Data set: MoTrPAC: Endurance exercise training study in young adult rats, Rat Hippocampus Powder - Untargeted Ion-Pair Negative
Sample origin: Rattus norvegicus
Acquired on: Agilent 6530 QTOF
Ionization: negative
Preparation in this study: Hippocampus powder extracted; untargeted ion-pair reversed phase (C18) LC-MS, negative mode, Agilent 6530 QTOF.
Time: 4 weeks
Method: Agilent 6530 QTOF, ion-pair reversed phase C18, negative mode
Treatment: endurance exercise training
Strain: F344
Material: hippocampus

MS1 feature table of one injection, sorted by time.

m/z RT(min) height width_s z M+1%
607.000 7.51 1.9e3 13 - -
87.010 7.51 1.6e3 9 - -
465.001 7.51 1.6e3 7 - -
733.003 7.51 1.1e3 5 - -
229.013 7.53 3.9e3 13 - -
481.010 7.53 3.8e3 9 - -
459.030 7.53 2.9e3 7 - -
580.129 7.53 2.7e3 6 - -
320.093 7.53 2.1e3 6 - -
578.993 7.53 1.4e3 10 - -
281.082 7.53 1.3e3 7 - -
1024.008 7.53 1.3e3 7 - -
350.110 7.55 4.0e3 6 - -
229.012 7.55 3.1e3 13 - -
550.111 7.55 2.5e3 7 - -
342.075 7.55 1.5e3 5 - -
600.970 7.55 1.3e3 9 - -
432.114 7.55 1.1e3 10 - -
99.926 7.55 1.1e3 12 - -
502.998 7.56 1.4e3 9 - -
572.092 7.56 1.3e3 12 - -
497.003 7.58 1.8e3 12 - -
484.084 7.58 1.6e3 9 - -
415.001 7.58 1.5e3 14 - -
408.986 7.58 1.2e3 17 - -
511.021 7.60 2.2e3 19 - -
572.990 7.60 1.9e3 19 - -
490.987 7.60 1.7e3 13 - -
654.994 7.60 1.5e3 18 - -
393.019 7.60 1.3e3 15 - -
473.030 7.61 2.2e3 7 - -
489.041 7.61 2.2e3 13 - -
374.992 7.61 2.0e3 9 - -
516.954 7.61 1.6e3 11 - -
132.924 7.61 1.6e3 14 - -
503.040 7.61 1.3e3 11 - -
463.011 7.63 2.7e3 12 - -
221.029 7.63 2.2e3 6 - -
398.982 7.63 1.9e3 14 - -
456.998 7.63 1.8e3 12 - -
482.986 7.63 1.4e3 8 - -
372.171 7.63 1.3e3 21 - -
538.992 7.63 1.2e3 8 - -
59.015 7.65 2.5e3 39 - -
141.017 7.65 1.8e3 11 - -
456.993 7.65 1.8e3 10 - -
522.967 7.65 1.7e3 26 - -
234.976 7.65 1.5e3 11 - -
669.004 7.65 1.1e3 9 - -
505.000 7.66 3.2e3 10 - -
214.182 7.66 2.0e3 16 - -
454.172 7.66 1.6e3 14 - -
630.982 7.66 1.3e3 10 - -
638.975 7.66 1.3e3 5 - -
390.143 7.66 1.2e3 16 - -
604.965 7.66 1.1e3 8 - -
143.992 7.66 1.1e3 11 - -
498.053 7.68 3.0e3 7 - -
422.998 7.68 2.9e3 30 - -
299.005 7.68 1.8e3 9 - -
296.184 7.68 1.6e3 15 - -
340.993 7.68 1.6e3 13 - -
387.026 7.68 1.5e3 28 - -
469.028 7.68 1.5e3 14 - -
1062.023 7.68 1.5e3 23 - -
577.013 7.68 1.4e3 7 - -
500.001 7.68 1.2e3 7 - -
100.933 7.68 1.1e3 12 - -
482.081 7.70 4.8e3 6 1 25
608.115 7.70 3.1e3 6 - -
476.068 7.70 3.0e3 7 - -
478.022 7.70 2.9e3 5 - -
779.182 7.70 2.4e3 5 - -
564.085 7.70 2.2e3 6 - -
303.032 7.70 2.2e3 9 - -
630.096 7.70 2.2e3 6 - -
580.051 7.70 1.9e3 8 - -
485.056 7.70 1.9e3 5 - -
801.163 7.70 1.5e3 5 - -
748.081 7.70 1.5e3 6 - -
652.079 7.70 1.4e3 5 - -
306.074 7.70 1.4e3 11 - -
757.200 7.70 1.3e3 5 - -
426.028 7.70 1.3e3 12 - -
957.969 7.70 1.1e3 19 - -
174.002 7.70 1.1e3 9 - -
682.135 7.71 3.5e3 6 - -
445.010 7.71 3.3e3 10 - -
520.995 7.71 3.1e3 14 - -
682.089 7.71 2.6e3 7 - -
463.074 7.71 2.4e3 9 - -
1051.948 7.71 2.2e3 41 - -
726.099 7.71 2.0e3 6 - -
986.128 7.71 1.8e3 6 - -
920.137 7.71 1.7e3 7 - -
407.022 7.71 1.6e3 10 - -
496.194 7.71 1.6e3 10 - -
341.023 7.71 1.4e3 7 - -
511.226 7.71 1.4e3 8 - -
600.990 7.71 1.1e3 8 - -
376.118 7.71 1.1e3 16 - -
363.007 7.73 4.8e3 9 - -
438.993 7.73 3.5e3 10 - -
602.999 7.73 2.6e3 12 - -
489.035 7.73 2.5e3 7 - -
563.059 7.73 1.9e3 9 - -
358.946 7.73 1.8e3 15 - -
942.118 7.73 1.5e3 6 - -
823.042 7.73 1.5e3 6 - -
622.993 7.73 1.4e3 5 - -
964.103 7.73 1.4e3 7 - -
346.296 7.73 1.3e3 58 - -
676.074 7.73 1.2e3 4 - -
428.056 7.73 1.2e3 6 - -
666.996 7.73 1.1e3 13 - -
541.033 7.75 4.8e3 10 1 20
585.043 7.75 3.5e3 9 - -
527.012 7.75 2.7e3 12 - -
609.016 7.75 2.0e3 5 - -
423.025 7.75 1.9e3 13 - -
570.078 7.75 1.9e3 5 - -
889.037 7.75 1.8e3 5 - -
867.054 7.75 1.5e3 7 - -
578.192 7.75 1.4e3 12 - -
356.992 7.75 1.3e3 5 - -
845.069 7.75 1.2e3 5 - -
626.009 7.75 1.2e3 6 - -
548.096 7.76 3.4e3 7 - -
563.013 7.76 2.4e3 9 - -
801.062 7.76 1.4e3 7 1 53
1015.026 7.76 1.2e3 9 - -
516.993 7.78 1.3e3 5 - -
447.032 7.78 1.1e3 6 - -
451.004 7.80 4.2e3 8 - -
733.012 7.80 2.1e3 7 - -
535.977 7.80 1.3e3 10 - -
711.030 7.81 2.4e3 7 - -
621.000 7.81 1.5e3 12 - -
360.973 7.81 1.5e3 7 - -
276.941 7.81 1.3e3 12 - -
78.959 7.81 1.3e3 12 - -
96.970 7.83 1.7e3 14 - -
627.021 7.83 1.4e3 8 - -
268.916 7.85 3.4e3 11 - -
775.037 7.85 2.6e3 6 - -
702.134 7.85 2.3e3 7 - -
627.063 7.85 2.1e3 4 - -
865.069 7.85 2.0e3 6 - -
338.989 7.85 1.8e3 9 - -
1099.070 7.85 1.6e3 5 - -
887.051 7.85 1.5e3 8 - -
612.988 7.85 1.4e3 7 - -
988.997 7.85 1.1e3 5 - -
599.987 7.86 2.5e3 8 - -
797.021 7.86 2.4e3 6 - -
706.990 7.86 2.2e3 8 - -
1121.053 7.86 1.9e3 7 - -
536.990 7.86 1.6e3 8 - -
967.020 7.86 1.6e3 8 - -
958.996 7.86 1.5e3 8 - -
1143.033 7.86 1.4e3 8 - -
907.094 7.86 1.2e3 5 - -
1189.104 7.86 1.1e3 4 - -
690.019 7.86 1.1e3 8 - -
951.057 7.88 5.0e3 7 1 38
1163.079 7.88 3.7e3 5 1 33
511.036 7.88 3.4e3 7 - -
685.010 7.88 3.0e3 8 - -
405.031 7.88 3.0e3 8 1 28
553.047 7.88 2.5e3 7 - -
449.057 7.88 2.5e3 7 - -
509.016 7.88 2.4e3 7 - -
442.986 7.88 1.8e3 7 - -
703.004 7.88 1.7e3 7 - -
486.967 7.88 1.4e3 6 - -
520.981 7.88 1.4e3 4 - -
1036.035 7.88 1.2e3 6 - -
471.039 7.88 1.1e3 5 - -
939.984 7.88 1.1e3 7 - -
945.036 7.88 1.1e3 11 - -
1185.058 7.90 3.5e3 6 1 53
427.013 7.90 3.1e3 8 1 21
1031.026 7.90 2.7e3 7 1 43
502.999 7.90 2.6e3 7 - -
789.004 7.90 2.6e3 6 1 32
1113.039 7.90 2.2e3 9 1 33
1053.003 7.90 1.9e3 7 - -
524.981 7.90 1.9e3 11 - -
946.007 7.90 1.7e3 7 - -
745.029 7.90 1.5e3 6 - -
769.990 7.90 1.4e3 6 - -
481.017 7.90 1.3e3 6 - -
505.977 7.90 1.2e3 7 - -
791.965 7.90 1.1e3 7 - -
1009.048 7.91 3.0e3 8 1 43
767.021 7.91 2.5e3 7 - -
429.988 7.91 2.5e3 7 - -
423.969 7.91 2.3e3 10 - -
748.006 7.91 2.1e3 6 - -
1037.046 7.91 1.5e3 5 - -
